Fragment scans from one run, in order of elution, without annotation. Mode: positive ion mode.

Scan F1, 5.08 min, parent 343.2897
[240.229, 100] [241.234, 18] [96.078, 13] [300.955, 13] [236.923, 12] [159.203, 12] [121.017, 11] [183.015, 11] [156.081, 10] [186.099, 10] [205.074, 10] [97.974, 9] [123.102, 9] [207.094, 9] [227.137, 8] [286.864, 8] [183.165, 8] [207.925, 8] [226.209, 8] [175.006, 8] [218.884, 7] [198.850, 4]

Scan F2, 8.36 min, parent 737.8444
[362.821, 100] [364.826, 50] [365.778, 48] [254.820, 23] [366.816, 23] [316.778, 22] [256.813, 21] [369.773, 20] [361.866, 20] [296.164, 19] [367.777, 19] [253.870, 19] [312.774, 19] [309.820, 18] [253.077, 18] [359.867, 18] [416.944, 18] [360.826, 17] [244.088, 16] [735.447, 16] [604.549, 16] [304.860, 15]

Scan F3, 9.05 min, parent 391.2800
[149.013, 100] [150.016, 37] [138.086, 12] [138.897, 12] [66.982, 12] [249.158, 11] [281.228, 11] [235.109, 10] [273.882, 10] [389.248, 9] [184.883, 8] [358.241, 8] [322.181, 7] [278.126, 6]

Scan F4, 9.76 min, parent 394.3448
[394.344, 100] [134.086, 47] [323.250, 13] [135.090, 11] [322.251, 10] [254.138, 7] [104.862, 5] [140.979, 5] [184.888, 5] [335.184, 5] [224.127, 5] [100.107, 5] [170.084, 5] [117.057, 5] [134.058, 5] [210.118, 5] [123.071, 5] [167.026, 5] [237.101, 5] [148.101, 4] [171.940, 4] [125.066, 4]

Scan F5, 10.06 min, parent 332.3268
[149.049, 100] [330.231, 30] [332.331, 24] [115.063, 20] [189.086, 18] [237.108, 17] [95.067, 16] [171.009, 16] [92.043, 16] [240.260, 16] [288.138, 16] [96.910, 15] [103.995, 15] [137.044, 15] [150.054, 15] [253.191, 15] [190.088, 14] [235.092, 14] [124.079, 13] [105.019, 12] [273.134, 12] [287.201, 12]

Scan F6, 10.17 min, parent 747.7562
[372.735, 100] [374.731, 55] [428.693, 51] [427.737, 45] [430.692, 32] [485.697, 31] [425.741, 30] [370.738, 29] [254.822, 24] [184.065, 23] [482.736, 23] [316.772, 22] [423.745, 21] [376.729, 20] [198.854, 20] [432.687, 19] [373.774, 18] [424.781, 18] [367.958, 16] [369.777, 16] [232.096, 15] [177.101, 15]

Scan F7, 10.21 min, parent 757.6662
[432.692, 100] [546.611, 60] [488.655, 54] [434.687, 52] [256.815, 50] [548.605, 46] [196.857, 42] [254.817, 42] [372.735, 36] [428.703, 31] [486.652, 31] [378.712, 29] [430.691, 29] [436.682, 28] [184.063, 27] [256.960, 27] [303.059, 26] [387.744, 26] [221.933, 25] [488.707, 25] [249.859, 24] [485.700, 23]

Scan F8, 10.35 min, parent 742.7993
[367.779, 100] [372.734, 60] [369.779, 52] [314.775, 47] [312.778, 47] [422.784, 40] [423.735, 38] [475.787, 36] [420.777, 28] [424.783, 27] [316.769, 27] [311.817, 24] [370.743, 22] [371.782, 22] [370.805, 21] [393.169, 19] [480.741, 19] [303.122, 19] [189.051, 18] [369.190, 18] [477.778, 18] [75.094, 18]

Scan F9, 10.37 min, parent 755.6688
[432.693, 100] [254.817, 80] [488.656, 75] [434.690, 54] [430.698, 51] [486.654, 50] [372.736, 48] [374.731, 48] [541.653, 26] [256.816, 22] [436.690, 22] [485.699, 22] [378.735, 21] [370.733, 20] [374.792, 20] [429.730, 20] [487.687, 20] [382.796, 20] [551.205, 20] [379.695, 19] [428.695, 19] [357.867, 19]

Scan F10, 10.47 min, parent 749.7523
[430.695, 100] [372.738, 83] [432.694, 81] [428.703, 61] [374.728, 58] [376.731, 48] [254.818, 35] [429.732, 32] [370.733, 31] [427.740, 28] [425.740, 22] [486.726, 20] [434.696, 19] [480.738, 19] [348.945, 18] [478.732, 18] [486.650, 18] [312.791, 18] [483.694, 18] [196.854, 17] [227.191, 16] [424.781, 16]

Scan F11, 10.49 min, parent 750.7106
[374.732, 100] [430.693, 85] [432.690, 76] [372.738, 74] [428.699, 59] [431.736, 39] [117.078, 34] [483.691, 34] [434.684, 32] [254.818, 30] [374.775, 30] [425.742, 29] [480.739, 26] [427.736, 26] [376.719, 25] [312.764, 25] [258.811, 24] [488.654, 23] [321.008, 23] [485.691, 22] [191.210, 21] [393.961, 21]

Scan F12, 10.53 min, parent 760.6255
[490.658, 100] [546.617, 60] [488.655, 50] [432.695, 47] [372.735, 41] [548.611, 38] [430.693, 37] [550.607, 29] [256.813, 26] [428.700, 25] [434.689, 23] [258.814, 22] [374.736, 22] [370.736, 21] [494.654, 20] [544.613, 18] [344.294, 17] [173.037, 16] [254.821, 16] [492.653, 16] [314.768, 15] [486.666, 15]

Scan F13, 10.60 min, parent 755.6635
[488.652, 100] [434.690, 62] [490.651, 62] [432.690, 56] [430.694, 42] [486.654, 39] [372.737, 26] [546.611, 22] [254.821, 21] [256.814, 19] [489.680, 19] [541.648, 18] [544.611, 17] [370.736, 16] [436.690, 16] [376.735, 15] [483.708, 14] [163.979, 14] [383.765, 12] [263.159, 12] [428.693, 12] [190.129, 11]

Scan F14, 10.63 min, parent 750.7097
[432.694, 100] [374.735, 71] [430.693, 51] [372.734, 47] [483.694, 42] [427.730, 36] [486.659, 36] [428.693, 34] [488.656, 33] [370.739, 30] [485.699, 29] [376.730, 26] [480.735, 26] [429.733, 23] [138.895, 23] [155.168, 23] [254.822, 22] [369.780, 20] [482.740, 20] [425.740, 19] [481.697, 18] [371.776, 18]

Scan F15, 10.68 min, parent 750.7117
[430.695, 100] [432.692, 63] [428.700, 51] [434.688, 30] [376.724, 29] [374.732, 27] [372.736, 25] [480.736, 24] [488.658, 23] [254.818, 22] [425.741, 20] [510.548, 18] [481.704, 18] [223.090, 17] [370.739, 17] [485.698, 16] [256.811, 15] [430.752, 15] [351.938, 14] [538.698, 14] [486.652, 14] [482.748, 13]

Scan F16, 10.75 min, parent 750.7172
[430.696, 100] [432.691, 85] [374.734, 66] [428.699, 63] [486.656, 48] [427.738, 38] [485.705, 34] [488.653, 26] [376.729, 25] [482.726, 24] [372.733, 21] [483.701, 20] [314.775, 17] [487.723, 16] [256.813, 16] [431.734, 16] [434.686, 16] [370.739, 15] [429.732, 14] [480.751, 13] [481.701, 13] [404.900, 12]

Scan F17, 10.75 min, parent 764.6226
[550.610, 100] [256.813, 66] [432.691, 56] [374.730, 44] [430.692, 44] [552.601, 44] [434.688, 39] [428.707, 39] [372.731, 37] [548.607, 34] [486.651, 34] [492.651, 32] [587.544, 26] [388.720, 25] [390.704, 24] [488.655, 24] [196.858, 21] [490.663, 20] [554.605, 20] [464.374, 18] [442.006, 18] [389.838, 17]

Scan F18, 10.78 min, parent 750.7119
[430.693, 100] [432.691, 95] [428.701, 49] [374.729, 48] [372.733, 47] [427.743, 28] [425.739, 26] [488.653, 26] [510.556, 24] [483.706, 23] [371.779, 22] [256.848, 21] [198.855, 21] [485.696, 20] [254.821, 20] [80.937, 16] [314.777, 16] [429.731, 16] [256.820, 16] [378.036, 15] [369.777, 14] [318.763, 13]

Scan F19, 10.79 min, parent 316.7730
[315.171, 100] [237.107, 74] [230.128, 73] [216.138, 71] [80.935, 68] [202.113, 67] [244.107, 66] [82.926, 65] [276.108, 65] [195.084, 64] [256.114, 64] [255.138, 63] [256.141, 63] [236.092, 61] [169.041, 60] [273.100, 60] [277.040, 59] [298.240, 59] [149.053, 58] [190.093, 57] [233.017, 53] [278.135, 52]

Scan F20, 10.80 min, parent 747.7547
[372.735, 100] [430.695, 83] [370.739, 62] [374.732, 59] [428.698, 54] [425.741, 44] [427.735, 37] [376.733, 33] [429.730, 31] [254.814, 29] [371.774, 28] [367.786, 28] [483.703, 27] [423.744, 25] [480.740, 24] [424.758, 23] [478.745, 23] [369.779, 21] [430.978, 19] [482.732, 19] [485.696, 18] [208.888, 17]

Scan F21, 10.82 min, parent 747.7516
[430.692, 100] [428.696, 91] [374.730, 66] [425.740, 61] [372.732, 60] [427.735, 56] [367.778, 43] [370.738, 41] [369.777, 40] [480.739, 36] [434.698, 32] [432.685, 27] [376.718, 27] [483.702, 27] [422.770, 26] [169.028, 23] [254.816, 23] [258.812, 22] [373.768, 21] [177.103, 21] [229.136, 21] [256.816, 20]

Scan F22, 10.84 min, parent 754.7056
[432.691, 100] [490.654, 47] [488.651, 44] [430.692, 39] [434.685, 35] [372.733, 31] [374.732, 30] [256.810, 28] [428.698, 21] [486.658, 21] [487.687, 16] [376.724, 14] [483.697, 13] [544.609, 12] [258.818, 11] [254.817, 11] [379.211, 10] [314.772, 10] [429.731, 10] [146.040, 9] [485.692, 9] [370.730, 8]

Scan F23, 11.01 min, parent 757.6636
[488.654, 100] [434.694, 67] [430.697, 66] [546.612, 62] [432.690, 56] [372.731, 54] [486.661, 43] [548.613, 38] [256.816, 35] [258.813, 34] [254.817, 33] [544.615, 27] [428.697, 24] [487.689, 24] [76.921, 20] [233.060, 20] [138.892, 19] [413.157, 19] [181.078, 19] [376.730, 19] [462.973, 19] [316.774, 18]

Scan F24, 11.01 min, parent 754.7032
[488.656, 100] [432.693, 94] [434.689, 71] [430.696, 67] [490.651, 55] [486.652, 47] [485.696, 34] [256.815, 33] [376.734, 31] [428.691, 29] [254.817, 28] [374.725, 27] [438.686, 26] [372.741, 26] [487.699, 25] [316.775, 23] [429.736, 21] [489.811, 21] [196.861, 20] [483.698, 20] [302.876, 18] [482.728, 17]

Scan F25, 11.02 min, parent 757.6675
[490.652, 100] [492.655, 67] [488.652, 60] [432.688, 55] [434.689, 45] [372.733, 43] [546.613, 43] [256.815, 41] [548.607, 31] [544.618, 29] [436.681, 28] [374.732, 26] [486.662, 25] [429.739, 23] [254.820, 22] [258.814, 22] [548.669, 22] [485.701, 21] [428.686, 20] [196.851, 18] [316.783, 18] [370.744, 16]

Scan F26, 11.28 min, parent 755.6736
[488.655, 100] [490.655, 98] [492.656, 42] [432.694, 40] [486.655, 40] [434.690, 37] [430.698, 36] [436.681, 29] [256.815, 23] [374.733, 23] [544.621, 22] [487.690, 22] [372.742, 21] [483.686, 21] [316.771, 19] [546.618, 18] [485.698, 18] [540.695, 16] [198.856, 16] [428.693, 15] [605.495, 15] [185.133, 14]

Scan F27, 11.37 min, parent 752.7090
[430.693, 100] [432.692, 58] [488.653, 56] [434.694, 51] [374.736, 50] [490.650, 46] [254.815, 43] [483.703, 38] [486.662, 37] [376.728, 36] [256.816, 35] [487.686, 30] [428.698, 29] [536.695, 29] [429.732, 26] [436.690, 25] [485.690, 24] [372.733, 24] [510.594, 22] [540.696, 22] [355.103, 21] [198.866, 19]

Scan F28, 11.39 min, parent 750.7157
[430.694, 100] [485.692, 46] [432.696, 43] [428.696, 38] [374.729, 30] [372.737, 27] [434.694, 23] [486.658, 23] [370.738, 21] [312.784, 19] [488.656, 18] [510.558, 18] [429.731, 17] [487.704, 17] [256.820, 16] [376.731, 15] [314.779, 15] [230.053, 15] [427.738, 14] [260.818, 14] [343.910, 14] [225.135, 13]

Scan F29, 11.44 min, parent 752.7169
[430.699, 100] [432.693, 86] [428.697, 52] [376.725, 41] [372.734, 40] [374.731, 32] [260.808, 30] [434.695, 30] [256.814, 26] [483.694, 25] [370.742, 23] [485.690, 22] [487.693, 20] [436.686, 20] [546.613, 19] [541.663, 17] [378.732, 16] [316.776, 15] [431.720, 15] [433.723, 15] [484.795, 15] [254.816, 14]

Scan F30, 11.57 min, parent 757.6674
[488.652, 100] [490.651, 73] [432.690, 48] [434.687, 47] [430.691, 39] [546.619, 36] [254.816, 36] [436.688, 33] [374.730, 32] [544.615, 29] [486.657, 25] [376.737, 25] [624.000, 21] [548.605, 21] [196.861, 20] [314.772, 19] [312.778, 19] [428.702, 18] [485.687, 17] [541.648, 17] [258.815, 16] [316.777, 16]

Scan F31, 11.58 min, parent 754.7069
[488.653, 100] [490.652, 65] [428.694, 48] [432.693, 37] [430.696, 34] [256.818, 32] [486.660, 29] [376.729, 25] [427.745, 22] [544.622, 21] [436.683, 20] [434.688, 18] [372.737, 18] [235.900, 17] [337.098, 17] [80.934, 17] [258.819, 17] [175.128, 17] [356.911, 15] [314.760, 15] [446.660, 14] [104.991, 14]

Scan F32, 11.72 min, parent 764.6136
[254.822, 100] [372.732, 59] [488.659, 57] [430.698, 55] [548.607, 55] [550.605, 50] [546.612, 42] [256.815, 38] [434.690, 37] [606.568, 35] [374.730, 35] [552.600, 33] [198.855, 30] [432.687, 30] [376.720, 29] [486.655, 28] [608.565, 27] [602.568, 26] [488.460, 26] [314.771, 24] [604.570, 24] [436.685, 23]

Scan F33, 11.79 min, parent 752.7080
[488.651, 100] [430.696, 51] [432.691, 46] [434.689, 39] [374.732, 37] [428.695, 37] [372.736, 25] [485.689, 25] [376.724, 20] [429.731, 19] [373.768, 18] [256.814, 17] [484.733, 17] [486.652, 16] [254.813, 16] [370.731, 16] [198.854, 15] [485.801, 15] [463.871, 15] [363.922, 14] [427.761, 14] [336.215, 13]

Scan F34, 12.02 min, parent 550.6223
[550.629, 100] [198.858, 28] [233.014, 16] [82.016, 15] [134.994, 15] [379.022, 15] [404.979, 15] [190.041, 14] [314.161, 14] [254.293, 14] [443.256, 14] [369.072, 14] [193.068, 12] [138.899, 12] [191.082, 12] [179.072, 12] [298.351, 12] [254.812, 12] [255.150, 12] [315.293, 11] [514.172, 11] [151.007, 11]

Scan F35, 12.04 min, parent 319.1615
[319.163, 100] [212.099, 21] [213.107, 17] [237.105, 14] [119.079, 13] [82.929, 11] [213.149, 11] [214.114, 11] [281.008, 10] [203.106, 10] [195.225, 10] [198.077, 10] [223.081, 9] [263.114, 9] [167.067, 9] [202.113, 9] [275.118, 9] [280.139, 8] [238.099, 8] [279.129, 8] [197.066, 7] [166.143, 7]

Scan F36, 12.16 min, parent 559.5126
[559.516, 100] [256.818, 12] [172.002, 11] [87.961, 9] [349.159, 9] [162.962, 9] [333.057, 8] [327.058, 8] [216.924, 8] [313.163, 7] [198.851, 7] [461.266, 7] [234.201, 7] [209.012, 7] [253.105, 7] [253.143, 7] [544.312, 7] [184.969, 6] [246.975, 6] [301.144, 6] [185.129, 6] [413.260, 6]

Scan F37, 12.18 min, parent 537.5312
[282.272, 100] [299.298, 38] [281.286, 32] [283.275, 30] [284.276, 21] [254.245, 15] [300.301, 13] [256.815, 11] [286.284, 10] [162.998, 10] [143.992, 9] [282.318, 9] [147.004, 9] [307.156, 9] [111.101, 9] [152.044, 8] [255.244, 8] [80.930, 8] [219.770, 8] [537.537, 8] [495.394, 8] [309.159, 7]

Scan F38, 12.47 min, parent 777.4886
[256.817, 100] [254.818, 62] [488.652, 52] [430.689, 47] [434.684, 41] [372.736, 37] [258.810, 37] [428.700, 36] [198.855, 35] [436.687, 30] [196.857, 30] [314.780, 29] [138.896, 28] [606.566, 26] [610.566, 26] [278.877, 24] [488.439, 24] [271.114, 24] [546.609, 24] [312.774, 23] [277.200, 23] [326.814, 22]

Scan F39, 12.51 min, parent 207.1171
[150.057, 100] [137.076, 17] [95.054, 16] [103.042, 15] [164.115, 15] [168.068, 13] [120.057, 13] [147.082, 13] [96.059, 12] [117.061, 12] [123.082, 12] [148.081, 12] [135.054, 12] [93.029, 12] [130.108, 10] [137.058, 10] [164.084, 10] [121.083, 6] [107.102, 6] [132.067, 5]

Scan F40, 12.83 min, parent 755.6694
[490.652, 100] [488.656, 74] [430.699, 56] [434.686, 54] [432.688, 46] [370.739, 41] [486.657, 37] [256.815, 31] [546.612, 29] [374.730, 28] [254.822, 24] [372.729, 24] [580.425, 23] [518.119, 20] [489.686, 20] [172.084, 20] [504.124, 20] [247.958, 20] [436.690, 20] [355.864, 19] [328.762, 19] [417.910, 19]

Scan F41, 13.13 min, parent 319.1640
[319.163, 100] [213.108, 51] [214.105, 38] [237.106, 38] [238.100, 37] [278.137, 36] [212.102, 24] [239.096, 20] [262.100, 20] [184.093, 20] [261.111, 17] [260.102, 17] [205.123, 16] [150.075, 15] [197.076, 15] [235.092, 14] [122.085, 14] [155.047, 14] [174.114, 14] [201.103, 14] [137.074, 13] [168.071, 13]

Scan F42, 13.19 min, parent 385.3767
[324.321, 100] [326.326, 25] [325.323, 22] [158.069, 17] [175.119, 17] [319.151, 15] [124.074, 14] [284.129, 14] [87.890, 13] [173.091, 13] [196.109, 12] [212.085, 12] [111.103, 12] [201.099, 12] [375.176, 11] [300.093, 11] [343.197, 10] [214.075, 10] [230.155, 10] [267.118, 10] [238.136, 10] [326.164, 10]

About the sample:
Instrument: maXis
Run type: blank
Method: maXis QTOF
Project: Coral Interface Metabolomics
